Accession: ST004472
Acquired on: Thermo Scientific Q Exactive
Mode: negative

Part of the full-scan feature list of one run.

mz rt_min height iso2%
243.045 2.97 1.1e5 -
454.111 2.97 1.1e5 -
476.278 2.98 7.7e5 -
632.301 2.98 5.6e5 -
663.291 2.98 3.0e5 -
451.214 2.98 2.9e5 -
225.071 2.98 2.3e5 -
504.310 2.98 2.2e5 -
634.317 2.98 2.2e5 -
540.331 2.98 2.2e5 -
496.267 2.98 2.1e5 -
597.305 2.98 1.9e5 -
315.145 2.98 1.8e5 -
157.087 2.98 1.8e5 -
319.027 2.98 1.7e5 -
933.532 2.98 1.6e5 -
515.680 2.98 1.4e5 -
295.155 2.98 1.2e5 -
301.121 2.98 1.1e5 -
228.160 2.98 1.1e5 -
522.252 2.98 1.1e5 -
172.098 2.98 9.2e5 -
427.169 2.98 7.6e5 28
595.288 2.98 7.6e5 -
462.286 2.98 6.4e5 -
508.341 2.98 6.1e5 -
568.362 2.98 5.8e5 -
317.161 2.98 5.8e5 -
568.268 2.98 4.9e5 -
643.288 2.98 4.4e5 -
528.309 2.98 4.0e5 -
181.077 2.98 3.5e5 -
257.176 2.98 3.5e5 -
604.321 2.98 3.4e5 -
544.268 2.98 3.3e5 -
498.264 2.98 3.1e5 -
158.082 2.98 2.9e5 -
571.288 2.98 2.9e5 -
620.335 2.98 2.8e5 -
426.196 2.98 2.7e5 -
428.211 2.98 2.7e5 -
307.112 2.98 2.6e5 -
697.356 2.98 2.2e5 -
225.007 2.98 2.1e5 -
335.171 2.98 1.9e5 -
474.147 2.98 1.9e5 -
537.664 2.98 1.8e5 -
485.092 2.98 1.8e5 -
255.141 2.98 1.8e5 -
596.392 2.98 1.8e5 -
680.414 2.98 1.7e5 -
296.029 2.98 1.7e5 -
606.377 2.98 1.6e5 -
888.573 2.98 1.6e5 -
338.012 2.98 1.6e5 -
146.028 2.98 1.5e5 -
440.163 2.98 1.5e5 -
245.093 2.98 1.5e5 -
245.139 2.98 1.5e5 -
457.236 2.98 1.4e5 -
527.297 2.98 1.3e5 -
377.218 2.98 1.2e5 -
608.300 2.98 1.2e5 -
681.355 2.98 1.2e5 -
278.995 2.98 1.1e5 -
315.181 2.98 1.1e5 -
311.150 2.98 1.1e5 -
313.166 2.98 1.1e5 -
935.546 2.98 1.1e5 -
478.294 2.99 6.0e5 -
584.356 2.99 4.6e5 -
167.061 2.99 3.8e5 -
525.664 2.99 2.7e5 -
178.051 2.99 2.6e5 -
190.051 2.99 2.6e5 -
99.009 2.99 2.6e5 -
231.077 2.99 2.1e5 -
501.665 2.99 1.9e5 -
143.071 2.99 1.8e5 -
410.152 2.99 1.3e5 -
286.210 2.99 1.2e5 -
273.171 2.99 1.1e5 -
147.066 2.99 6.5e5 -
174.056 2.99 4.6e5 -
544.317 2.99 3.3e5 28
524.657 2.99 2.0e5 -
117.056 2.99 1.6e5 -
576.286 2.99 1.6e5 -
303.146 3.00 2.9e5 -
433.235 3.00 2.0e5 -
534.305 3.00 1.5e5 -
454.284 3.00 1.4e5 -
285.126 3.00 1.4e5 -
409.236 3.00 1.3e5 -
142.973 3.00 1.2e5 -
949.528 3.00 1.2e5 -
294.032 3.00 4.4e5 -
180.078 3.00 3.5e5 -
103.040 3.00 2.1e5 -
286.050 3.00 1.9e5 -
259.039 3.00 1.5e5 -
842.540 3.01 1.7e5 -
131.035 3.01 1.5e5 -
572.348 3.01 1.1e5 -
98.025 3.01 4.1e5 -
515.102 3.01 4.1e5 -
171.056 3.01 1.8e5 -
488.091 3.01 1.3e5 -
605.325 3.01 1.2e5 -
205.070 3.01 1.2e5 -
839.562 3.01 1.1e5 -
273.066 3.02 5.0e5 -
518.101 3.02 2.6e5 -
842.533 3.02 1.6e5 -
814.516 3.02 1.4e5 -
864.528 3.02 1.3e5 -
239.032 3.02 1.1e5 -
242.103 3.02 1.3e5 -
260.044 3.03 3.5e5 -
262.041 3.03 1.2e5 -
309.043 3.03 3.1e5 -
313.099 3.03 1.6e5 -
311.040 3.03 1.2e5 -
115.003 3.03 1.2e5 -
398.104 3.04 2.4e5 -
226.083 3.04 1.5e5 -
300.067 3.04 1.4e5 -
271.041 3.04 1.1e5 -
134.047 3.05 6.4e5 -
130.087 3.06 6.2e5 -
166.018 3.06 1.8e5 -
96.970 3.06 5.4e5 -
105.989 3.06 2.8e5 -
116.972 3.07 1.5e5 -
274.050 3.07 1.1e5 -
156.991 3.07 1.1e5 -
136.891 3.07 8.0e5 -
135.895 3.07 3.0e5 -
137.892 3.07 1.2e5 -
248.034 3.07 1.1e5 -
220.971 3.08 1.5e5 -
304.107 3.08 1.2e5 -
341.032 3.08 2.4e5 -
179.038 3.09 9.4e5 -
75.008 3.09 6.7e5 -
261.055 3.09 4.9e5 -
305.056 3.09 3.6e5 -
249.027 3.09 2.8e5 -
225.051 3.09 1.7e5 -
371.104 3.09 1.5e5 -
227.067 3.09 1.5e5 -
172.958 3.09 1.3e5 -
314.975 3.09 1.2e5 -
116.071 3.09 3.0e5 -
272.035 3.09 2.3e5 -
250.019 3.09 1.5e5 -
197.808 3.10 9.7e5 -
199.805 3.10 5.0e5 -
221.030 3.10 1.1e5 -
195.811 3.11 7.5e5 -
162.839 3.11 6.5e5 -
160.842 3.11 6.4e5 -
164.836 3.11 2.0e5 -
153.868 3.11 1.8e5 -
293.028 3.11 1.6e5 -
196.994 3.11 1.3e5 -
155.865 3.11 1.1e5 -
111.020 3.11 1.1e5 -
173.004 3.12 9.4e5 40
256.040 3.12 2.2e5 -
98.967 3.12 2.0e5 -
132.900 3.12 1.4e5 -
208.934 3.13 4.6e5 -
130.957 3.13 1.7e5 -
95.952 3.13 1.2e5 -
119.947 3.13 1.1e5 -
275.981 3.13 1.1e5 -
276.978 3.13 4.1e5 -
239.013 3.13 1.2e5 -
222.990 3.13 1.1e5 -
278.975 3.15 1.7e5 -
246.008 3.15 1.4e5 -
210.931 3.17 1.9e5 -
252.978 3.17 1.5e5 -
193.979 3.17 1.1e5 -
94.925 3.18 7.9e5 -
250.981 3.19 3.5e5 -
96.922 3.19 1.4e5 -
195.976 3.22 1.3e5 -
140.976 3.24 1.3e5 -
841.534 3.29 2.4e5 -
819.529 3.29 1.4e5 -
169.017 3.31 1.1e5 -
138.019 3.32 4.7e5 -
864.574 3.32 6.8e5 -
841.578 3.32 6.6e5 -
817.534 3.32 4.7e5 -
840.531 3.32 4.4e5 -
867.593 3.32 1.2e5 -
842.544 3.38 1.7e5 -
